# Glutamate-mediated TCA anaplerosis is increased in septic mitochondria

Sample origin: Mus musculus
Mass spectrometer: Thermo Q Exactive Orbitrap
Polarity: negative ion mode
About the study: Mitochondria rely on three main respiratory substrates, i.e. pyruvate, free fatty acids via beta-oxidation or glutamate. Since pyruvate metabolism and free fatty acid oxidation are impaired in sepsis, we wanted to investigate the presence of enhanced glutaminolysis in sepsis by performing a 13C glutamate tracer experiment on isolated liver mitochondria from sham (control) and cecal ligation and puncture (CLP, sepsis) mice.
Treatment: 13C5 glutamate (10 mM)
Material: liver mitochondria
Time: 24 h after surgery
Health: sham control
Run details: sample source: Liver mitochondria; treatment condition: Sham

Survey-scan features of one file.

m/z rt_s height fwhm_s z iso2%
228.161 1405 2.3e6 8 1 -
284.224 1405 5.5e5 15 1 -
231.115 1407 4.4e5 6 1 -
249.125 1407 2.9e5 6 - -
285.256 1408 5.0e5 33 1 -
258.135 1410 4.7e5 8 1 -
199.044 1410 3.4e5 6 - -
127.015 1411 1.2e6 292 - -
214.145 1411 2.4e5 11 - -
402.299 1411 2.3e5 16 1 -
499.413 1411 2.9e6 14 1 5
375.279 1411 2.8e6 14 1 29
443.350 1411 4.7e5 14 1 -
385.308 1412 6.2e5 15 1 -
343.261 1414 2.0e5 9 1 -
103.040 1416 4.2e6 15 - -
224.130 1416 3.6e5 11 1 -
228.125 1418 9.7e5 7 1 -
170.119 1420 4.0e5 8 1 -
103.040 1421 3.7e6 4 - -
294.133 1421 1.5e6 8 1 -
552.440 1421 5.9e5 6 1 -
73.030 1421 1.4e6 8 1 -
213.114 1422 4.6e5 5 1 -
376.136 1422 4.3e5 7 1 -
200.130 1423 3.9e5 15 - -
173.119 1423 3.2e5 7 1 -
269.046 1425 6.5e5 7 1 -
103.040 1425 4.0e6 287 - -
353.282 1425 2.0e6 9 1 2
127.077 1427 2.6e5 12 - -
128.108 1428 1.6e6 2 - -
201.114 1428 9.0e5 17 - -
245.140 1428 5.1e5 15 - -
270.172 1428 2.8e5 12 1 -
227.143 1430 3.2e5 2 - -
226.151 1431 3.0e5 4 - -
472.156 1432 2.8e5 8 1 -
388.271 1432 2.6e5 8 1 -
352.175 1432 2.6e5 9 - -
390.152 1432 1.3e6 8 - -
475.280 1432 1.2e6 6 1 -
453.298 1432 8.0e5 5 1 -
566.455 1432 4.7e5 8 1 -
254.140 1432 3.6e5 9 1 -
386.256 1432 2.4e5 8 1 -
97.030 1432 1.9e5 7 - -
139.077 1433 3.3e6 3 - -
170.119 1433 8.3e5 8 1 -
227.143 1433 5.2e5 6 1 24
408.238 1433 5.1e5 8 1 -
436.221 1433 4.3e5 8 1 -
296.188 1433 2.9e5 6 - -
311.123 1433 2.9e5 8 1 -
226.140 1434 8.5e5 6 - -
226.140 1434 7.5e5 3 - -
391.155 1435 2.4e5 9 - -
226.152 1437 5.9e5 8 - -
226.141 1437 3.4e5 3 - -
299.027 1437 2.3e5 9 - -
111.082 1439 2.1e5 58 - -
197.119 1441 3.0e5 11 1 -
293.138 1442 7.0e5 13 1 -
97.066 1442 3.0e5 15 - -
509.361 1442 2.0e5 8 - -
194.155 1444 6.9e5 9 1 -
139.074 1444 2.9e5 10 - -
212.138 1444 4.7e6 10 1 -
71.050 1444 2.6e5 13 - -
318.185 1444 2.6e5 8 1 47
342.229 1445 5.5e5 9 1 -
211.140 1445 2.1e5 8 - -
85.030 1446 2.2e6 16 1 -
213.139 1446 2.3e5 14 - -
99.045 1446 2.1e5 17 - -
241.156 1447 2.2e5 7 - -
185.119 1448 5.6e5 14 - -
139.080 1448 2.3e5 10 - -
276.128 1451 2.3e5 7 - -
215.129 1452 6.8e5 8 1 -
196.098 1453 1.5e6 7 1 -
125.097 1453 9.8e5 62 - -
243.172 1455 9.1e5 12 1 -
499.413 1456 4.1e5 16 1 -
399.324 1458 3.8e6 18 - -
353.282 1458 8.0e5 9 1 -
282.172 1459 2.8e5 8 - -
266.177 1459 1.7e6 8 1 -
288.182 1460 4.3e6 8 1 -
339.302 1460 3.9e6 17 1 -
400.327 1460 9.0e5 16 1 -
375.279 1460 8.1e5 15 1 27
249.125 1460 5.0e5 6 1 -
231.114 1460 4.8e5 6 1 -
264.138 1460 4.3e5 8 1 28
207.151 1460 4.3e5 11 - -
200.166 1460 3.6e5 10 - -
204.104 1460 3.3e5 5 - -
343.261 1462 1.9e6 11 1 -
283.240 1462 6.3e5 11 1 -
